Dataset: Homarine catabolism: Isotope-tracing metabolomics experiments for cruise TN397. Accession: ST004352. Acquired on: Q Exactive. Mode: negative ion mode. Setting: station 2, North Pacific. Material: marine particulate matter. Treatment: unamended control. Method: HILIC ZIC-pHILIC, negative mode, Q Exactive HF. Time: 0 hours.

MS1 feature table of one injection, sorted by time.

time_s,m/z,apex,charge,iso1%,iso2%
853,100.9981,1.2e5,-,-,-
853,199.0620,9.2e4,-,-,-
853,242.1047,8.7e4,-,-,-
853,227.1046,8.4e4,-,-,-
853,226.0733,7.9e4,-,-,-
853,190.0617,6.3e4,-,-,-
853,185.0462,6.2e4,-,-,-
853,102.0185,5.8e4,-,-,-
853,134.0587,5.3e4,-,-,-
853,153.0661,5.2e4,-,-,-
853,129.0448,5.2e4,-,-,-
853,205.1594,4.7e4,-,-,-
853,251.1051,4.4e4,-,-,-
854,149.0460,4.1e5,-,-,-
854,172.0621,3.9e5,-,-,-
854,177.0775,3.8e5,-,-,-
854,144.0558,3.8e5,-,-,-
854,160.0508,3.3e5,-,-,-
854,119.0240,3.0e5,-,-,-
854,76.9901,2.9e5,-,-,-
854,108.0556,2.8e5,-,-,-
854,173.0825,2.8e5,-,-,-
854,187.0619,2.6e5,-,-,-
854,202.0730,2.5e5,-,-,-
854,134.0714,2.5e5,-,-,-
854,152.0457,2.5e5,-,-,-
854,117.0197,2.5e5,-,-,-
854,135.0554,2.4e5,-,-,-
854,190.0729,2.4e5,-,-,-
854,113.0345,2.4e5,-,-,-
854,140.0456,2.4e5,-,-,-
854,173.0462,2.3e5,-,-,-
854,123.0189,2.3e5,-,-,-
854,135.0302,2.3e5,-,-,-
854,110.0430,2.3e5,-,-,-
854,164.0458,2.2e5,-,-,-
854,138.0299,1.9e5,-,-,-
854,119.0604,1.9e5,-,-,-
854,108.0385,1.9e5,-,-,-
854,184.0622,1.8e5,-,-,-
